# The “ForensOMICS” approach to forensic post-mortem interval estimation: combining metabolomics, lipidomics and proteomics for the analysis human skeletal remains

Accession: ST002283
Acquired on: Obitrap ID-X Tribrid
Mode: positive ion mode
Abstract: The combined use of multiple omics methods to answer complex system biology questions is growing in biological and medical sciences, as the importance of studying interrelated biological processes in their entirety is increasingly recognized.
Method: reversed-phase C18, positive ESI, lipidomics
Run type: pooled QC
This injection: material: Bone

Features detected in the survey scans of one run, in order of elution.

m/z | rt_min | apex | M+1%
796.6278 | 7.16 | 1.8e6 | 54
953.7454 | 7.16 | 1.7e6 | -
1012.7997 | 7.16 | 1.7e6 | -
523.3755 | 7.16 | 1.2e6 | -
794.6079 | 7.16 | 1.2e6 | 59
940.7747 | 7.16 | 8.8e5 | 40
926.7241 | 7.16 | 8.5e5 | -
826.6377 | 7.16 | 6.6e5 | 52
672.5769 | 7.16 | 6.2e5 | -
820.6286 | 7.16 | 5.5e5 | -
880.6841 | 7.16 | 5.4e5 | 78
987.7510 | 7.16 | 4.9e5 | -
716.5520 | 7.16 | 4.8e5 | -
810.6004 | 7.16 | 4.6e5 | -
853.6557 | 7.16 | 4.6e5 | 86
996.8131 | 7.16 | 4.1e5 | 75
1053.7673 | 7.16 | 3.9e5 | -
572.4632 | 7.16 | 3.8e5 | -
798.6434 | 7.17 | 2.0e6 | -
982.7875 | 7.17 | 1.9e6 | -
826.6739 | 7.17 | 1.8e6 | -
742.5740 | 7.17 | 1.8e6 | 49
866.7056 | 7.17 | 1.7e6 | -
972.7707 | 7.17 | 1.6e6 | 62
894.7352 | 7.17 | 1.5e6 | -
956.7723 | 7.17 | 1.5e6 | 53
1006.7890 | 7.17 | 1.5e6 | 57
659.5139 | 7.17 | 1.5e6 | -
838.6740 | 7.17 | 1.3e6 | -
581.4533 | 7.17 | 1.3e6 | 41
377.3264 | 7.17 | 1.3e6 | -
1038.8155 | 7.17 | 1.2e6 | 63
633.5058 | 7.17 | 1.2e6 | 36
810.6431 | 7.17 | 1.2e6 | -
992.7421 | 7.17 | 1.2e6 | -
812.6587 | 7.17 | 1.1e6 | 49
784.6278 | 7.17 | 1.1e6 | -
880.1121 | 7.17 | 1.1e6 | -
814.5762 | 7.17 | 1.1e6 | -
976.7426 | 7.17 | 1.1e6 | -
